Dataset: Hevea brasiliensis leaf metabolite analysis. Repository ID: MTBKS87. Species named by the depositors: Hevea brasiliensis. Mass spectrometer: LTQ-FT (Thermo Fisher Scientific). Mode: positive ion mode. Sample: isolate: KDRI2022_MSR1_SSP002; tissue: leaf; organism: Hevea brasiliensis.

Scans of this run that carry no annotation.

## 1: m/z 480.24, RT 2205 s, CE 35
| m/e | rel_int (%) |
| ---: | ---: |
| 247.28 | 17 |
| 303.36 | 36 |
| 318.18 | 14 |
| 330.92 | 22 |
| 365.22 | 17 |
| 381.41 | 14 |
| 389.39 | 22 |
| 395.28 | 18 |
| 404.17 | 15 |
| 406.14 | 25 |
| 412.97 | 16 |
| 434.09 | 22 |
| 438.48 | 33 |
| 439.21 | 74 |
| 440.10 | 72 |
| 445.10 | 14 |
| 450.38 | 28 |
| 452.39 | 23 |
| 455.61 | 36 |
| 456.32 | 100 |
| 462.17 | 62 |
| 463.39 | 62 |
| 464.41 | 24 |
| 465.17 | 14 |
| 466.13 | 22 |
| 466.90 | 19 |
| 471.25 | 36 |
| 472.78 | 18 |

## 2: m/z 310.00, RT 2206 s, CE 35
| m/e | rel_int (%) |
| ---: | ---: |
| 175.00 | 3 |
| 177.09 | 6 |
| 180.14 | 2 |
| 182.10 | 1 |
| 202.06 | 10 |
| 204.06 | 20 |
| 208.08 | 4 |
| 209.10 | 6 |
| 210.07 | 3 |
| 211.09 | 4 |
| 218.01 | 2 |
| 225.03 | 2 |
| 240.06 | 3 |
| 242.05 | 1 |
| 244.05 | 28 |
| 245.23 | 8 |
| 246.03 | 57 |
| 247.13 | 8 |
| 267.90 | 51 |
| 282.07 | 100 |

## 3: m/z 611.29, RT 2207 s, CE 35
| m/e | rel_int (%) |
| ---: | ---: |
| 174.12 | 3 |
| 195.08 | 14 |
| 196.07 | 7 |
| 224.16 | 2 |
| 236.18 | 6 |
| 237.19 | 6 |
| 365.27 | 6 |
| 366.31 | 13 |
| 367.25 | 7 |
| 368.23 | 6 |
| 369.23 | 10 |
| 370.31 | 4 |
| 397.25 | 42 |
| 398.26 | 90 |
| 399.28 | 38 |
| 435.21 | 3 |
| 436.25 | 8 |
| 437.24 | 13 |
| 438.24 | 6 |
| 448.27 | 43 |
| 449.26 | 100 |
| 450.23 | 48 |
| 578.28 | 26 |
| 579.35 | 20 |
| 586.96 | 3 |
| 592.42 | 3 |
| 593.28 | 5 |
| 594.34 | 2 |

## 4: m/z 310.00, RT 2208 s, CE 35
| m/e | rel_int (%) |
| ---: | ---: |
| 175.03 | 3 |
| 176.99 | 6 |
| 180.05 | 2 |
| 182.13 | 1 |
| 202.00 | 9 |
| 203.96 | 19 |
| 208.18 | 5 |
| 209.14 | 6 |
| 210.10 | 3 |
| 211.06 | 3 |
| 218.03 | 1 |
| 224.97 | 3 |
| 239.90 | 3 |
| 244.05 | 25 |
| 245.09 | 7 |
| 246.05 | 52 |
| 247.07 | 8 |
| 267.94 | 51 |
| 282.01 | 100 |

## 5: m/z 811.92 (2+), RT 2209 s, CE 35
| m/e | rel_int (%) |
| ---: | ---: |
| 308.16 | 3 |
| 456.21 | 2 |
| 666.19 | 8 |
| 667.08 | 6 |
| 680.21 | 30 |
| 680.99 | 24 |
| 723.11 | 13 |
| 728.26 | 4 |
| 729.06 | 2 |
| 737.06 | 100 |
| 738.06 | 11 |
| 788.63 | 18 |
| 789.53 | 2 |
| 793.72 | 7 |
| 794.56 | 4 |
| 802.21 | 7 |
| 994.46 | 2 |
| 995.49 | 3 |
| 1065.48 | 3 |
| 1066.56 | 6 |
| 1067.50 | 3 |
| 1164.54 | 6 |
| 1165.54 | 14 |
| 1166.53 | 8 |
| 1167.62 | 2 |
| 1221.64 | 2 |
| 1222.65 | 5 |
| 1223.53 | 3 |

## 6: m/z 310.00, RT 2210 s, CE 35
| m/e | rel_int (%) |
| ---: | ---: |
| 175.08 | 3 |
| 176.99 | 7 |
| 180.12 | 3 |
| 182.03 | 1 |
| 202.00 | 10 |
| 204.03 | 18 |
| 208.05 | 5 |
| 209.09 | 6 |
| 210.12 | 3 |
| 211.14 | 3 |
| 218.12 | 1 |
| 225.05 | 3 |
| 240.03 | 3 |
| 244.05 | 30 |
| 245.21 | 7 |
| 246.07 | 56 |
| 247.13 | 8 |
| 267.92 | 55 |
| 281.99 | 100 |

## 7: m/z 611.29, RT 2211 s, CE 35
| m/e | rel_int (%) |
| ---: | ---: |
| 195.07 | 15 |
| 196.18 | 7 |
| 197.16 | 2 |
| 224.13 | 3 |
| 236.15 | 6 |
| 237.20 | 5 |
| 365.27 | 7 |
| 366.29 | 11 |
| 367.26 | 6 |
| 368.22 | 7 |
| 369.21 | 9 |
| 370.18 | 4 |
| 397.25 | 40 |
| 398.26 | 83 |
| 399.28 | 44 |
| 435.25 | 3 |
| 436.23 | 8 |
| 437.20 | 12 |
| 438.18 | 8 |
| 448.26 | 36 |
| 449.24 | 100 |
| 450.21 | 60 |
| 577.53 | 3 |
| 578.29 | 18 |
| 579.32 | 24 |
| 592.46 | 3 |
| 593.26 | 6 |
| 594.29 | 3 |

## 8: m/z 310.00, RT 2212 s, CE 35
| m/e | rel_int (%) |
| ---: | ---: |
| 175.06 | 3 |
| 177.01 | 6 |
| 180.16 | 2 |
| 201.99 | 9 |
| 203.16 | 2 |
| 204.03 | 19 |
| 208.06 | 5 |
| 209.10 | 7 |
| 210.13 | 3 |
| 211.15 | 3 |
| 218.14 | 2 |
| 225.01 | 3 |
| 240.05 | 3 |
| 242.05 | 1 |
| 244.07 | 29 |
| 245.18 | 10 |
| 246.06 | 56 |
| 247.13 | 9 |
| 267.89 | 55 |
| 281.98 | 100 |

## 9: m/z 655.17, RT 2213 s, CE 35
| m/e | rel_int (%) |
| ---: | ---: |
| 205.05 | 15 |
| 207.16 | 45 |
| 287.02 | 19 |
| 351.19 | 15 |
| 369.10 | 12 |
| 431.13 | 12 |
| 443.32 | 14 |
| 456.15 | 17 |
| 458.02 | 26 |
| 481.58 | 21 |
| 483.62 | 15 |
| 493.29 | 13 |
| 502.24 | 16 |
| 509.12 | 19 |
| 540.48 | 16 |
| 557.28 | 12 |
| 579.27 | 18 |
| 595.09 | 14 |
| 607.13 | 17 |
| 609.19 | 17 |
| 611.23 | 22 |
| 623.19 | 100 |
| 627.45 | 16 |
| 631.25 | 21 |
| 636.66 | 34 |
| 637.38 | 91 |
| 640.06 | 17 |
| 640.92 | 12 |

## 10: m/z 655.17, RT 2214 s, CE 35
| m/e | rel_int (%) |
| ---: | ---: |
| 207.22 | 26 |
| 287.17 | 13 |
| 369.11 | 14 |
| 380.42 | 13 |
| 429.18 | 23 |
| 442.53 | 17 |
| 445.26 | 13 |
| 454.14 | 19 |
| 457.13 | 18 |
| 475.32 | 29 |
| 493.35 | 13 |
| 497.64 | 15 |
| 501.24 | 11 |
| 506.50 | 13 |
| 534.33 | 16 |
| 540.23 | 32 |
| 560.95 | 11 |
| 567.26 | 13 |
| 607.22 | 15 |
| 608.98 | 27 |
| 623.10 | 100 |
| 625.35 | 17 |
| 626.38 | 11 |
| 627.37 | 29 |
| 636.94 | 47 |
| 637.55 | 40 |
| 640.09 | 39 |
| 646.24 | 15 |

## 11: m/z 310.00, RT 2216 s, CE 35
| m/e | rel_int (%) |
| ---: | ---: |
| 175.02 | 3 |
| 177.11 | 5 |
| 180.13 | 2 |
| 182.15 | 1 |
| 202.07 | 9 |
| 203.99 | 18 |
| 208.06 | 4 |
| 209.07 | 7 |
| 210.09 | 3 |
| 211.05 | 3 |
| 218.01 | 1 |
| 225.05 | 2 |
| 240.11 | 3 |
| 244.05 | 28 |
| 245.20 | 8 |
| 246.06 | 52 |
| 247.05 | 9 |
| 267.92 | 50 |
| 281.99 | 100 |

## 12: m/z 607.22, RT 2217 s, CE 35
| m/e | rel_int (%) |
| ---: | ---: |
| 343.21 | 2 |
| 355.26 | 2 |
| 363.23 | 10 |
| 377.34 | 2 |
| 380.15 | 9 |
| 381.22 | 8 |
| 385.24 | 5 |
| 392.10 | 15 |
| 393.23 | 5 |
| 395.26 | 90 |
| 396.23 | 4 |
| 406.17 | 3 |
| 410.15 | 94 |
| 411.22 | 22 |
| 423.21 | 7 |
| 424.16 | 2 |
| 511.27 | 3 |
| 529.23 | 7 |
| 541.29 | 5 |
| 545.24 | 4 |
| 547.32 | 2 |
| 559.19 | 27 |
| 561.21 | 2 |
| 575.21 | 6 |
| 577.23 | 100 |
| 578.32 | 3 |
| 589.21 | 23 |
| 592.19 | 2 |
